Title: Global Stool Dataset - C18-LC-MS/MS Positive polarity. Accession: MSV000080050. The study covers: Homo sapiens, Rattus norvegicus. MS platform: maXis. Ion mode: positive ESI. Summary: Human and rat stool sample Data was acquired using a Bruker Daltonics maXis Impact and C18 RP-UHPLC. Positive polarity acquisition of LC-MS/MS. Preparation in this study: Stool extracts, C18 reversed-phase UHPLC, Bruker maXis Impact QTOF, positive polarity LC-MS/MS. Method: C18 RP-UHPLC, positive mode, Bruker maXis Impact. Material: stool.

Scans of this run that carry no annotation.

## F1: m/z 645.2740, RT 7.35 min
645.2738/1000
413.1784/642
124.0804/493
177.1116/274
133.0856/270
101.0590/241
557.2156/182
102.0672/179
144.0797/150
481.2660/141
299.1409/139
325.1277/134
486.3640/130
399.1426/129
603.1550/116
563.2321/115
165.0804/110
255.0849/110
277.2250/109
173.1304/105
317.1053/105
331.1520/105
245.1645/104
260.1058/104
571.3657/104
111.0746/102
201.0979/102
167.0926/101

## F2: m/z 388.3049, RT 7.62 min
388.3057/1000
109.1003/195
371.2655/185
353.0770/182
145.0444/176
311.2181/172
233.1138/150
355.2711/148
151.0498/142
162.1394/142
147.1150/136
218.2127/136
285.1400/134
144.1026/132
249.1091/132
269.1417/130
305.1310/130
119.0550/128
209.1860/128
189.1617/126
315.2234/126
281.1230/124
283.0828/124
151.0766/122
230.0707/122
241.1393/122
145.1014/120
153.1236/116

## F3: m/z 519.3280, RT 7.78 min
519.3292/1000
517.3123/596
250.2524/269
347.2151/204
355.2605/199
262.2514/190
93.0676/177
133.0651/175
263.2560/159
162.1090/155
131.0877/154
359.2030/152
463.2845/147
143.0931/142
348.2085/139
196.0275/135
375.2304/129
121.0850/127
262.1863/127
137.0980/125
289.1806/125
140.0822/124
401.2152/124
187.1495/122
295.2198/120
517.3759/120
297.1817/119
305.1727/119

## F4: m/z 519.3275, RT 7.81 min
519.3268/1000
262.2529/582
517.3069/538
447.2444/318
147.1182/307
105.0689/301
501.3098/281
365.3244/264
280.2672/259
131.0854/255
263.2582/253
277.2188/240
499.3109/233
285.2242/220
235.1367/218
516.2981/218
183.0929/216
189.1236/209
250.2533/207
445.1991/207
217.1205/200
161.1312/194
348.1346/183
449.2670/179
463.2875/179
317.1288/174
95.0876/168
108.0845/166

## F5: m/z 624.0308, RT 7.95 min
622.0295/1000
540.0057/124
477.9877/54
393.9689/52
558.0159/39
475.9916/33
455.9889/29
413.9769/25
415.9717/24
624.0350/23
541.0106/21

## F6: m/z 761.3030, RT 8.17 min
475.1702/1000
299.1379/755
241.1295/426
369.2044/280
476.1728/274
351.1560/237
474.1845/211
447.2753/194
337.2352/188
120.0853/178
364.2762/170
458.1621/164
357.2800/157
358.2735/146
449.2796/144
371.2296/131
396.1801/128
477.1670/126
279.2278/125
300.1443/125
450.2571/123
102.0669/120
367.1736/120
155.1150/118
166.0837/117
563.2724/117
144.0768/115
392.0407/115

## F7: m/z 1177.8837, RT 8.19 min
357.2808/1000
358.2823/362
375.2893/154
339.2679/43
376.2921/39
359.2845/36
393.2993/25
785.5928/24

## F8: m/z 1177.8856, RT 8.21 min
357.2809/1000
358.2823/459
375.2890/177
339.2678/49
359.2844/45
376.2924/41
785.5899/30
393.2989/27

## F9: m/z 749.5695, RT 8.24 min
437.1901/1000
357.2776/994
373.2246/681
358.2824/378
374.2267/291
747.5165/289
355.2197/277
431.2406/245
358.1656/221
357.1969/208
339.2600/206
237.2182/191
358.6653/173
102.0708/172
360.2447/166
359.2211/154
167.1098/142
275.2002/139
364.2728/135
147.1225/128
301.1576/125
416.2435/120
168.1091/119
131.0571/113
277.0945/111
276.2060/110
417.2192/110
147.0865/108

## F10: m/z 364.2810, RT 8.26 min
364.2818/1000
252.1486/94
243.1463/93
169.0997/81
188.0695/81
287.0594/79
162.9907/75
362.2564/74
145.0972/70
183.0898/70
362.3207/70
108.0851/69
271.0953/69
313.2023/69
320.1902/69
163.0719/68
229.1066/68
251.1994/67
217.1918/66
259.2425/66
349.8383/66
131.0912/64
163.0466/64
188.9756/64
327.1744/64
105.0666/63
120.0807/63
159.1211/63

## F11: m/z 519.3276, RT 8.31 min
519.3277/1000
449.2553/466
517.3095/458
299.1990/331
327.1970/260
345.2065/239
431.2458/218
501.3150/165
432.2465/160
207.1001/151
517.3881/145
345.2453/129
199.1511/125
395.2220/125
150.1349/120
215.1783/116
412.2001/116
163.1495/111
187.1467/109
189.1698/107
358.2822/103
413.2346/103
184.0692/101
91.0568/100
209.1200/100
275.1966/94
499.3057/94
175.1495/90

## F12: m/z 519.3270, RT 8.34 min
184.0715/1000
519.3278/659
449.2559/303
431.2447/302
517.3102/249
517.3926/234
357.2789/229
345.2055/217
264.2643/181
165.0938/160
193.1213/141
300.2019/139
119.0860/138
450.2592/137
281.1703/134
135.1201/126
299.2059/126
271.2184/125
244.1426/124
355.2153/123
255.1341/121
395.2192/117
369.3241/112
133.0995/111
199.1470/111
184.1043/109
151.1108/105
107.0874/103

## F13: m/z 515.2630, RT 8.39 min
515.2616/1000
449.2595/386
159.1203/218
104.1053/207
304.1909/202
358.2840/199
499.3046/190
431.2424/186
184.0699/182
513.3555/177
415.2884/166
195.1364/154
123.1189/149
133.1005/141
413.2324/133
210.0917/128
275.2102/126
450.2556/125
141.0532/122
109.0671/117
175.1496/117
352.2224/117
129.0720/115
339.2258/115
453.2591/115
126.0988/113
145.0639/113
150.0523/113

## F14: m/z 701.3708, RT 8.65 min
701.3706/1000
539.3162/140
362.2659/127
359.1726/74
347.0901/56
359.6688/31
349.0955/29
278.1491/28
363.2674/27
277.2116/26
699.3588/25
699.4407/23
399.1693/23
185.0452/22
209.1706/22
364.2876/22
339.2457/20
146.0961/20
171.0723/19
204.0904/19
293.2150/19
484.3038/19
698.4584/19
91.0644/19
510.3219/19
126.0205/18
698.4097/18
128.0302/18

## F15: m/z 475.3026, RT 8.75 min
306.2778/1000
337.2719/214
307.2803/140
135.1169/62
319.1967/50
293.1880/50
147.0531/47
473.2962/47
247.1492/45
424.2900/45
136.9336/44
121.1025/43
186.2126/43
165.0939/43
191.1326/43
337.2102/42
383.2978/42
277.2043/41
133.0991/40
233.1352/40
120.0941/40
216.0583/40
217.1922/40
287.1998/40
119.0811/39
303.2279/39
460.2751/39
161.1333/38

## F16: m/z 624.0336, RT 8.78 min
622.0294/1000
540.0043/172
477.9909/98
558.0143/68
393.9680/43
165.0903/41
455.9868/31
475.9942/29
624.0313/24
541.0056/22
331.9548/22
415.9721/21
289.9405/20

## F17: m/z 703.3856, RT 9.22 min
703.3893/1000
541.3351/199
159.1178/122
364.2842/116
293.2337/105
467.3039/103
173.1246/91
267.0332/89
348.6576/89
141.1689/88
513.3802/88
700.3723/88
355.2606/86
254.1409/85
372.1910/84
395.1712/83
144.0763/82
147.1170/82
272.1408/82
163.1128/81
583.2703/79
165.0888/78
240.1107/78
444.2251/78
507.2375/78
571.2117/77
166.0889/76
177.1599/76

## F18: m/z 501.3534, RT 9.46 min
501.3530/1000
499.3737/395
109.1010/211
469.3647/189
443.2473/174
498.3565/168
384.2169/143
464.3483/143
459.2471/136
354.0828/132
499.3385/129
191.0721/127
402.2291/125
173.0959/122
193.0749/122
499.2888/122
179.1419/120
445.2678/120
194.9988/119
281.1899/117
192.0433/115
135.0766/112
140.0165/112
248.1781/112
314.2731/112
104.1047/108
151.0768/108
189.0498/107

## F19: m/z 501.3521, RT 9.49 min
501.3514/1000
499.3770/339
443.2588/208
133.1019/196
151.1354/176
195.0009/158
263.0787/152
187.0381/143
499.3368/143
277.2175/141
129.0692/134
313.2695/134
313.2996/132
219.1358/130
287.2048/127
365.1761/127
171.1167/125
173.1299/123
110.1013/121
339.2001/121
175.0707/120
197.1842/120
191.0928/118
323.2499/118
178.0527/116
368.3242/116
104.1084/114
245.1999/114

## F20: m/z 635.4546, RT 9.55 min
355.2157/1000
337.2053/896
339.2058/219
319.1877/173
356.2191/143
147.1134/141
338.2098/137
159.1139/131
358.1980/124
335.2233/122
506.3502/122
295.0905/114
421.3270/102
124.0781/100
409.1797/99
479.2392/97
233.1627/96
266.1053/95
446.7091/95
177.1238/91
335.2495/91
113.0745/89
336.1639/89
161.8537/87
203.1518/87
221.1592/87
311.2520/85
470.3430/85

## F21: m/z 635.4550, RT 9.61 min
337.2047/1000
355.2155/806
338.2057/277
356.2192/182
635.4559/149
319.1955/105
243.0893/92
261.1003/73
374.2237/73
322.2415/64
373.2309/63
321.2379/58
225.0818/57
339.1927/55
337.2498/54
336.1743/49
335.2627/46
133.0846/44
359.2086/44
437.3353/44
633.3629/43
357.2253/40
110.0762/39
353.1822/39
365.1305/38
335.1718/37
513.3489/37
335.2202/36

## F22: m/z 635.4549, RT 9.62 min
355.2148/1000
337.2051/756
356.2187/249
243.0916/102
338.2108/102
319.1946/80
635.4517/69
373.2278/64
225.0804/53
126.0215/52
226.0815/52
357.2181/47
353.1755/43
321.2369/40
339.2060/32
633.4105/32
218.1278/31
192.1397/30
261.0969/30
367.2788/25
391.2661/25
425.2980/24
121.0654/23
320.1930/23
374.2421/23
325.2287/22
501.3146/22
242.2334/22

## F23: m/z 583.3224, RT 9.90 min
301.1398/1000
302.1441/869
303.1475/374
155.0096/307
341.3033/140
98.9832/80
349.1886/62
353.1969/61
49.0562/58
397.2413/57
149.1342/56
163.0849/55
223.0074/54
209.0557/53
523.3683/52
176.1560/51
372.1258/51
330.3069/51
272.1441/50
245.2403/49
432.1958/49
536.2015/49
161.1009/48
378.6962/48
109.0297/48
307.1288/48
307.1901/48
159.1189/47

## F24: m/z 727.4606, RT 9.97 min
727.4576/1000
406.2575/94
182.0535/91
461.2352/91
725.5184/91
599.4487/88
91.0569/85
356.7696/83
188.1026/81
117.0896/79
309.1722/78
213.1162/77
298.1440/76
137.0941/75
165.1629/75
459.2394/75
506.3115/75
354.7039/74
255.0550/73
430.3177/73
191.7679/70
203.1262/70
428.3120/70
535.3412/70
571.6966/70
639.3162/70
287.1980/69
341.2997/69

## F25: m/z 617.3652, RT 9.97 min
441.3343/1000
617.3740/668
442.3393/645
540.0070/589
301.1397/487
147.9995/479
335.1247/447
558.0114/384
210.1205/376
341.3030/326
173.1351/313
139.0397/305
165.0909/287
455.9912/276
421.3227/271
319.2459/268
364.2802/258
215.1902/245
365.2418/237
223.1678/234
393.9656/234
290.1497/229
443.3428/226
337.2828/221
341.2116/213
315.1601/211
336.1266/208
209.1291/205

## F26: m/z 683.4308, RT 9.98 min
683.4372/1000
155.0755/184
225.1180/172
244.1242/132
164.0943/109
255.1566/107
107.0833/105
168.1060/104
681.4230/98
473.1273/96
391.1362/93
261.2314/91
679.5651/89
301.1487/88
149.1285/87
341.0354/87
188.0998/86
631.5647/86
219.1094/84
303.2418/84
487.5555/84
583.2177/84
308.2642/83
337.1469/83
387.2446/83
510.4392/83
146.0929/82
306.1529/82

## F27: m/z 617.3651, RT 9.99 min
441.3315/1000
319.2236/792
336.1284/642
165.0926/576
455.9807/425
393.9641/346
279.2342/327
341.1737/305
335.1316/292
442.3355/283
320.2359/277
475.9950/258
312.8320/242
135.1230/239
318.7166/236
540.0049/236
615.3884/236
161.1262/230
155.1671/226
196.0611/223
447.2428/220
158.0177/214
614.3253/214
158.9661/211
295.1758/211
224.0507/208
332.1557/204
191.1470/201

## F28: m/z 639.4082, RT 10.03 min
639.4093/1000
365.2625/136
293.2084/105
411.3132/100
154.9468/99
227.2874/94
463.3189/93
141.0816/87
341.2047/81
301.1420/80
313.2681/80
235.1823/78
189.1618/76
587.3726/76
161.1345/75
361.2364/74
319.1942/73
357.2184/72
393.2580/72
466.3807/72
102.0670/71
305.1649/71
603.3386/71
326.2194/70
331.2180/70
211.0407/69
276.0538/69
365.3661/68

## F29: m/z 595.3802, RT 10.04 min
595.3801/1000
319.2231/526
301.1407/251
320.2307/98
151.0742/81
279.2254/80
375.2458/76
143.0880/75
225.2302/68
313.2116/68
140.0643/63
311.1394/63
377.2816/62
147.1193/59
159.0838/59
171.0835/59
309.1825/59
139.1088/58
189.1671/58
295.1003/58
253.1884/57
280.2306/57
123.0792/56
217.1590/56
302.1833/56
177.1731/55
224.1606/55
364.2838/55

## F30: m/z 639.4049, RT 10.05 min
639.4037/1000
243.0723/161
341.2032/152
319.2310/143
173.1324/125
515.3673/122
478.3861/112
124.0780/110
231.1665/108
345.2369/104
428.1801/101
211.1445/98
501.7504/97
479.7392/96
365.2685/94
637.3069/94
526.3737/90
295.1686/89
440.2622/89
283.9630/86
427.1524/86
319.2595/85
253.1568/83
263.1979/83
545.8179/83
141.1311/82
102.0669/81
340.8737/81
